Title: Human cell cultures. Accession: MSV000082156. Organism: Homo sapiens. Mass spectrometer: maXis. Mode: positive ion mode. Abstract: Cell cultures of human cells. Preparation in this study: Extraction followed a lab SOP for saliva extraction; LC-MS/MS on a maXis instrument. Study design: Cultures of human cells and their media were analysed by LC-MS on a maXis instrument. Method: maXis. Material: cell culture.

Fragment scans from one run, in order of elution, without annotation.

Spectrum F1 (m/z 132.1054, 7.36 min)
86.0951:33 97.0106:22 98.9600:13 99.9476:10 109.0199:20 111.0223:50 115.9646:36 116.9732:11 117.9610:7 132.1061:100

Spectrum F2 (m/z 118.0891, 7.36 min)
117.9531:14 118.0563:10 118.0865:100 118.2138:7

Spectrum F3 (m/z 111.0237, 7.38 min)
88.0057:31 97.0118:100 98.0050:73 99.9572:32 100.0118:35 100.0228:41 101.1095:5 109.0220:56

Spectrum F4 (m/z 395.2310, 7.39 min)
173.0041:22 189.0033:27 195.0742:36 331.1788:36 349.1826:89 350.1915:25 351.1859:28 367.2015:100 368.2116:29 372.2109:83

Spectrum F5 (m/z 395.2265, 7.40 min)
173.0124:30 189.0056:29 313.1635:35 331.1811:43 332.1815:25 349.1894:100 351.1937:31 367.2037:61 372.2063:81 374.1969:32

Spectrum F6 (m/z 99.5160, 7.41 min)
90.5074:100

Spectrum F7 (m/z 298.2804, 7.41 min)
83.0872:7 123.1152:10 138.1356:8 195.1746:8 201.1820:8 239.2346:39 257.2515:100 258.2512:14 265.2380:8 275.2528:35

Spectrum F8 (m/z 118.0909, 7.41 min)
85.0423:16 99.5139:22 118.0879:100

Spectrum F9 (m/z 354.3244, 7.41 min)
99.0456:29 117.0732:33 117.9625:29 131.0897:24 173.9767:23 184.0752:69 305.1203:31 325.1417:28 331.3040:100 332.3062:25

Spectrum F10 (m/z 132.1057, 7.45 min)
86.1000:54 99.9344:5 100.0769:6 111.0303:31 115.9648:23 116.9701:19 117.9654:14 126.9613:19 132.1022:100

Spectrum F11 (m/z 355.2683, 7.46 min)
115.9645:70 161.0967:24 175.1542:26 309.1281:29 331.3018:66 332.3038:31 333.3101:40 353.2679:53 353.3003:30 355.2632:100

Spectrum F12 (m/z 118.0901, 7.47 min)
98.9631:16 114.9857:21 118.0891:100

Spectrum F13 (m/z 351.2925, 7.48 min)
125.0027:20 128.0725:16 135.1183:20 184.0754:100 262.2428:27 283.1135:19 307.1867:15 315.1540:15 339.2312:24 343.2808:15

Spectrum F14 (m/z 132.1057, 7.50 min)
86.0977:33 100.0178:13 111.0167:6 115.9618:15 116.9681:8 126.9646:9 132.1042:100

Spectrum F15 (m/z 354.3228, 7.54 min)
161.0959:17 174.0617:28 184.0690:18 283.1343:18 285.1716:17 311.2825:18 313.2970:22 331.3019:100 332.3088:35 349.3106:21

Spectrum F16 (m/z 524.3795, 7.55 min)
110.0747:13 184.0726:100 226.1739:21 314.7486:13 342.2950:21 440.6780:12 462.9010:18 504.0408:15 522.3414:16 524.3760:71

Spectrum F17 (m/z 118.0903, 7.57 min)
117.9627:14 118.0845:100

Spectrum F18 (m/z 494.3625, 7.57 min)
162.9137:62 183.0584:60 184.0417:100 219.2064:46 295.1195:66 301.8050:93 322.3479:42 420.2368:67 451.2347:76 453.3193:49

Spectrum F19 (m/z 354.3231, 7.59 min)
131.0822:22 160.0417:30 227.1193:29 265.2662:24 309.1264:55 329.7980:32 330.8274:25 331.3006:100 332.3119:33 354.3205:72

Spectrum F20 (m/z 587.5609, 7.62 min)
184.0816:93 195.0253:98 196.0640:66 233.0794:100 307.2302:58 327.3247:61 342.3023:64 405.0652:73 501.0975:64 535.6587:60

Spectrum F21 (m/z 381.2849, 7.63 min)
97.1034:82 109.0970:100 137.1392:18 141.1226:87 353.8755:11 358.7633:29 370.2978:72

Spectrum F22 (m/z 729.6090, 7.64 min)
184.0728:100 248.0695:5 307.1912:6 317.1416:5 355.3400:6 382.1747:7 699.2584:5 704.8228:6 710.7164:5 727.3801:8

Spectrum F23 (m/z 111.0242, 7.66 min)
87.0284:8 90.5064:17 91.0114:41 99.5137:100 99.6463:3 100.5119:44 102.5084:20 108.5220:69 109.5174:32

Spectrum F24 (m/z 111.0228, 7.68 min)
109.0152:100

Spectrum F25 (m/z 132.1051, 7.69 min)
86.1025:62 119.0228:69 120.0264:42 126.9635:32 132.1042:100

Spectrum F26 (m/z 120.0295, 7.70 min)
99.5131:100 100.5126:59 106.0184:33 108.5208:74 109.0284:5 109.5168:73 110.2804:18

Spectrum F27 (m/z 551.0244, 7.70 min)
95.0107:42 102.0625:31 184.0773:100 323.1767:32 324.8401:32 360.9179:30 378.9111:31 385.2489:30 468.7017:29 529.2017:38

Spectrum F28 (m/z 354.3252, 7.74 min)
77.0069:19 99.0618:14 131.0906:20 173.1539:23 198.0569:15 240.8740:19 312.6640:14 313.2919:30 331.3003:100 332.2996:16

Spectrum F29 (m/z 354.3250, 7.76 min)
115.9657:15 117.0725:17 131.0877:16 148.0553:16 167.0522:18 184.0837:39 222.0074:31 313.3029:28 331.2975:100 332.2982:28

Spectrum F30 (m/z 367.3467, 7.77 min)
135.1120:85 179.1795:58 184.0739:84 213.1670:59 215.1790:91 250.1233:67 262.2512:59 264.2773:59 357.9737:61 365.1799:100

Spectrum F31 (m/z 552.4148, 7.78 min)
104.1149:21 184.0747:100 355.0620:14 424.1805:10 472.9889:12 527.9856:10 534.3894:10 538.0052:12 546.2791:10 550.6335:18

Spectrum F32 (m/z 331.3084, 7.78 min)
150.9578:50 173.1406:54 251.2696:49 267.8828:42 269.1857:100 283.8920:56 290.8981:50 295.2816:54 313.2946:41 314.1497:46

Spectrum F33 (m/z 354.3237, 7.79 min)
95.0198:15 117.0802:13 154.0782:17 160.0425:19 163.1122:12 211.1502:12 264.2641:27 313.2947:16 331.3011:97 354.3196:100

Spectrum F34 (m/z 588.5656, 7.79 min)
171.0697:76 172.1087:80 184.0769:80 190.8983:94 300.1466:89 300.8121:97 425.3587:79 447.2943:100 546.9105:83 548.5347:92

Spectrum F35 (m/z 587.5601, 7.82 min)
199.1256:28 200.0680:27 227.1093:18 276.1343:21 283.0695:26 290.0975:27 299.1394:100 447.3222:22 522.7713:17 585.2851:19

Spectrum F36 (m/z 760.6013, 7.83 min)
105.0762:16 184.0750:100 185.0742:21 231.0621:13 284.8200:16 328.9814:15 528.6721:24 574.4194:13 626.5186:11 757.5369:11

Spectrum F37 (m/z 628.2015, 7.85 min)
223.0610:41 224.0612:18 225.0470:18 285.0092:16 355.0639:35 371.1015:100 372.1046:45 373.0961:20 445.1113:15 447.1098:15

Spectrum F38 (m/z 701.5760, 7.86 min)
168.0406:5 184.0732:100 185.0811:7 217.1979:4 288.8636:5 295.3193:4 298.1013:4 400.3531:3 402.9152:4 701.5663:32

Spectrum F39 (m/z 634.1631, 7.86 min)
115.0744:64 145.9938:100 184.0790:73 298.0702:76 374.1115:96 449.1284:62 529.0831:60 616.4893:61 631.4711:75 632.1835:62

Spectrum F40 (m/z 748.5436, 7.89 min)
184.0802:66 364.2583:94 365.2763:60 385.2684:100 470.7183:51 560.7081:53 604.5349:52 607.5065:52 607.5593:46 745.5657:58

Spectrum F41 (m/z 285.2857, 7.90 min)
113.0976:71 116.0855:100 149.1386:80 230.8745:64 243.8817:43 247.2339:73 251.9086:43 261.8974:73 263.8900:46 266.2554:46

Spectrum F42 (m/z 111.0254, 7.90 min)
89.0033:91 100.0085:11 109.0188:100

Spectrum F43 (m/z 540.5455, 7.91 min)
109.1019:70 176.0826:61 225.0406:68 256.2596:100 274.2755:60 282.2896:63 283.2725:78 311.2821:62 311.3071:98 441.2068:61

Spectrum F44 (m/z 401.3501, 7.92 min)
107.0826:49 149.1285:47 151.1518:55 157.0150:44 175.1581:59 176.1138:44 260.2450:44 366.9982:48 377.9939:59 383.3318:100

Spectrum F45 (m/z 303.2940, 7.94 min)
89.0685:7 133.9309:7 173.1472:8 242.2026:7 261.1791:6 284.8239:11 285.2360:8 285.2790:100 286.2844:24 303.2950:13

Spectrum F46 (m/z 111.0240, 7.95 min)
100.0171:76 109.0181:50 111.0225:100

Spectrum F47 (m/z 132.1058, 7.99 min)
86.0949:27 99.9243:5 100.0162:10 111.0244:25 112.0192:27 112.9682:7 115.9694:3 117.9584:11 119.9654:7 132.1033:100

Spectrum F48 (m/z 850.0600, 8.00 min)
184.0698:59 187.0975:18 249.1182:25 257.8817:19 282.2740:18 331.9981:20 807.9075:18 808.0094:100 831.6349:24 834.5984:29

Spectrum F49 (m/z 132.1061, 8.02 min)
86.0960:70 92.5633:13 100.5150:30 108.5247:14 108.6592:9 109.0219:36 132.1032:100

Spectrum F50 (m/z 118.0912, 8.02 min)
117.9459:11 118.0598:8 118.0874:100 118.1201:13

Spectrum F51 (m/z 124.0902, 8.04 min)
105.9540:12 124.0869:100

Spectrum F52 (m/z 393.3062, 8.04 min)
113.1356:53 149.0222:100 167.0309:88 169.1260:38 251.1361:54 299.1476:46 353.2887:45 353.3296:55 359.2251:59 374.1240:38

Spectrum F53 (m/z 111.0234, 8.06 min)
89.0042:68 98.9647:59 99.0269:17 101.0148:100

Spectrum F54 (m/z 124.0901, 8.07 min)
123.1011:9 124.0369:25 124.0886:100

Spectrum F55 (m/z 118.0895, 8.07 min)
100.1384:22 118.0886:100

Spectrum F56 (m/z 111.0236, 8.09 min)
88.0394:76 111.0260:100

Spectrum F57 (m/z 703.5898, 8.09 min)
150.0285:7 168.0433:9 184.0728:100 185.0759:16 192.0827:5 285.0550:5 301.2126:6 355.0712:6 579.9842:6 701.5447:25

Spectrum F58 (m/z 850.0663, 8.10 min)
184.0749:100 185.0741:33 264.2772:33 305.9938:30 319.9597:32 464.3848:27 560.3079:28 807.9934:63 808.9891:34 847.5444:32

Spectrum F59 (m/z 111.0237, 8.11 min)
88.0043:75 98.9619:52 100.0108:81 101.0107:100 107.0100:84

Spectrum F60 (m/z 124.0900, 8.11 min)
114.2845:8 124.0886:100

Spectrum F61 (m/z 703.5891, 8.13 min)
104.1086:4 184.0740:100 184.1099:6 185.0752:5 284.8174:4 300.1964:4 369.3456:4 446.1806:4 701.5450:7 701.5685:8

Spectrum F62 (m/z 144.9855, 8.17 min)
117.9598:26 121.9714:42 131.9651:17 144.9856:100

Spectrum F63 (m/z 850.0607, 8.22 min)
175.9854:13 184.0760:63 197.0794:13 201.1699:20 243.0830:14 297.1135:13 807.9986:100 809.0078:18 832.6129:24 834.5974:18

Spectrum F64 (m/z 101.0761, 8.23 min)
100.1150:16 101.0713:100

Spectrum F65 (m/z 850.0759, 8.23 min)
184.0737:100 199.0269:29 289.1857:25 311.2740:28 553.6779:29 563.9563:26 675.9662:50 703.0668:28 808.0018:82 832.6139:27

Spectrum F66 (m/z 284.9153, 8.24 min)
202.8528:13 202.8737:8 207.8853:39 230.8549:39 232.8620:41 240.8754:34 258.9037:41 261.8941:100 266.1322:27 281.9017:31

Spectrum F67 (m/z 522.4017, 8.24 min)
243.8836:28 323.1042:20 350.3789:25 351.3771:39 353.1213:16 368.3844:28 479.3734:15 496.8196:19 504.3619:19 522.4044:100

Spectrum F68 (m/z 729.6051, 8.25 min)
147.1206:10 184.0745:100 359.2212:11 400.9219:8 402.7490:10 423.1695:8 644.8912:8 656.5308:9 670.5164:8 727.4560:8

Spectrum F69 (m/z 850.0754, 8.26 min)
124.1151:32 184.0750:100 305.9886:33 310.3245:30 369.2210:29 466.2688:29 618.8082:29 807.9955:90 809.0754:29 846.8652:31

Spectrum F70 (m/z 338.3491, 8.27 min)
115.0997:11 143.0877:12 164.9048:10 165.0484:17 170.1670:18 172.0821:11 302.9243:13 321.3121:39 336.1978:15 338.3495:100

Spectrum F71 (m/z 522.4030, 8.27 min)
85.1036:34 240.0960:24 340.7205:17 350.3784:100 351.4204:24 368.4097:35 448.3597:21 477.1183:27 479.3417:25 504.4034:57

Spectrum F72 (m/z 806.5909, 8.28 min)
125.0005:11 126.0934:14 184.0764:100 240.8990:10 295.1526:9 299.1370:9 369.3519:11 371.1832:9 504.2166:10 626.3888:13

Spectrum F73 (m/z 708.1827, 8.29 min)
184.0708:11 186.0770:10 223.0654:13 224.0644:10 356.0811:11 369.3579:10 371.1023:14 373.1097:11 704.5759:16 708.1741:100

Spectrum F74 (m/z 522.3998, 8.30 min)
98.9827:69 184.0775:72 305.1444:67 322.0720:58 350.3784:100 368.3840:63 369.4054:73 440.7141:69 441.3031:67 519.2885:70

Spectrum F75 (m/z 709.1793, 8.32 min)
122.0758:21 184.0751:16 203.1754:18 282.2719:26 311.8324:14 351.1658:21 369.3586:16 665.8890:13 694.9056:13 707.1572:100

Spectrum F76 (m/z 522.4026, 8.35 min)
102.0702:49 184.0723:57 240.2653:42 350.3837:100 399.2650:57 470.7852:41 504.3733:48 505.4796:65 506.2646:45 506.3590:72

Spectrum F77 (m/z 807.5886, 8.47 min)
184.0754:100 185.0794:10 284.0037:4 408.2426:5 482.7067:3 546.6387:5 683.5124:3 760.5163:4 805.5510:4 807.5927:20

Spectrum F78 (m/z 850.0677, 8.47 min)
168.0449:35 184.0768:95 237.9775:36 264.2686:40 342.9271:40 358.9355:34 483.3220:34 588.2312:36 649.6278:42 808.0173:100

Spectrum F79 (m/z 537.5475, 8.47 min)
104.1155:22 111.0677:28 204.9202:22 281.3001:45 282.2794:100 283.2916:44 299.3039:27 300.3036:24 305.9161:21 363.1688:41

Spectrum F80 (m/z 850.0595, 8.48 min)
184.0740:97 299.0311:22 461.0161:20 675.9679:19 707.5063:18 807.9978:100 809.0117:37 834.6483:20 836.5958:19 850.0533:41

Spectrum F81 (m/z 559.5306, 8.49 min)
113.0630:14 190.8997:17 207.0307:11 244.8498:15 302.8232:11 397.7898:14 473.3117:10 474.1033:10 557.4902:12 559.5290:100

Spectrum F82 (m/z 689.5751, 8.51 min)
184.0721:100 227.0421:19 324.2059:16 369.3502:45 370.3584:15 409.0053:15 488.1291:15 531.4242:19 646.3937:16 686.5561:15

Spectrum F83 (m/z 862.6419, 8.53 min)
252.2692:18 264.2673:100 265.2741:35 282.2783:22 502.5015:16 520.5098:58 521.5203:15 538.5156:22 844.6110:25 845.6190:36

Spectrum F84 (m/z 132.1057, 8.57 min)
86.0973:71 87.1005:14 103.8862:17 132.1035:100

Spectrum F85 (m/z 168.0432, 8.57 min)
109.0436:30 121.0853:22 126.1037:52 139.0857:37 151.0130:100

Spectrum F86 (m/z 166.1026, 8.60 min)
79.0558:5 107.0643:5 120.0831:20 123.0909:6 124.0868:44 125.0696:11 125.1101:6 139.0877:5 144.1785:6 166.0988:100

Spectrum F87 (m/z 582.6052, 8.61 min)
131.1117:25 168.0450:23 281.2909:24 282.2817:49 283.2814:38 303.8787:29 365.7035:41 460.9454:29 479.4028:35 537.5403:100

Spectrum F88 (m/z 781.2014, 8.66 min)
299.0637:49 300.0558:54 341.0177:75 355.0651:53 356.0789:58 357.0750:79 371.0986:93 372.1027:64 373.0966:94 447.1136:100

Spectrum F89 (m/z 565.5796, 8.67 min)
115.9678:21 172.0128:22 299.3007:33 309.3236:26 310.3146:100 311.3038:24 327.3298:31 435.2271:21 548.5013:21 563.4479:76

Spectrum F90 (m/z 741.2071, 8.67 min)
127.0625:33 283.0284:32 299.0629:66 300.0605:100 369.3482:51 429.0775:68 429.1075:40 503.1131:56 738.5256:61 739.5414:32

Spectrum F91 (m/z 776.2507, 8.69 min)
223.0724:49 299.0605:62 355.0665:73 356.0726:35 359.0266:81 371.0992:100 372.1081:69 429.1065:33 445.1273:54 773.5134:33

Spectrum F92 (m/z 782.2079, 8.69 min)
123.1155:50 184.0745:77 268.0177:58 360.0353:100 360.9960:52 371.0998:58 373.0862:89 375.0735:67 401.2244:48 779.2562:50

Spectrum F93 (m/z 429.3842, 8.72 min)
163.1135:100 165.0948:93 175.1169:58 191.1104:68 192.1165:56 225.1554:65 231.1349:56 233.1561:58 275.2009:63 283.2209:58

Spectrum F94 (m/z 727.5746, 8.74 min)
283.1109:26 327.1797:11 359.2205:26 361.2741:16 369.3441:15 385.7260:11 401.0615:12 482.8214:12 725.5463:33 727.5769:100

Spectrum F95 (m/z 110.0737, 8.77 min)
98.0162:23 99.5175:18 110.0730:100

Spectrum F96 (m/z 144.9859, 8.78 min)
103.0496:8 104.0471:10 121.9678:82 122.0201:8 131.9630:19 144.9863:100

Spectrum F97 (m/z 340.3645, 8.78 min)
109.1030:74 121.0294:62 181.0879:55 220.0458:100 226.0644:73 253.0671:72 253.9623:59 295.1746:75 298.8943:31 338.3245:62

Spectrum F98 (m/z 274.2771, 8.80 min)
104.6584:29 274.2770:100

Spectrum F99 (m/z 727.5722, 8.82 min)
184.0815:14 221.0814:14 291.1866:16 359.2175:69 370.3490:19 709.5659:14 724.5598:14 725.5424:20 725.6298:15 727.5644:100

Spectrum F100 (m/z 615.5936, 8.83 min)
91.0551:62 163.0950:52 245.1172:53 311.2409:50 379.1311:50 448.3578:51 470.3431:63 583.3504:43 597.4672:50 613.4617:100
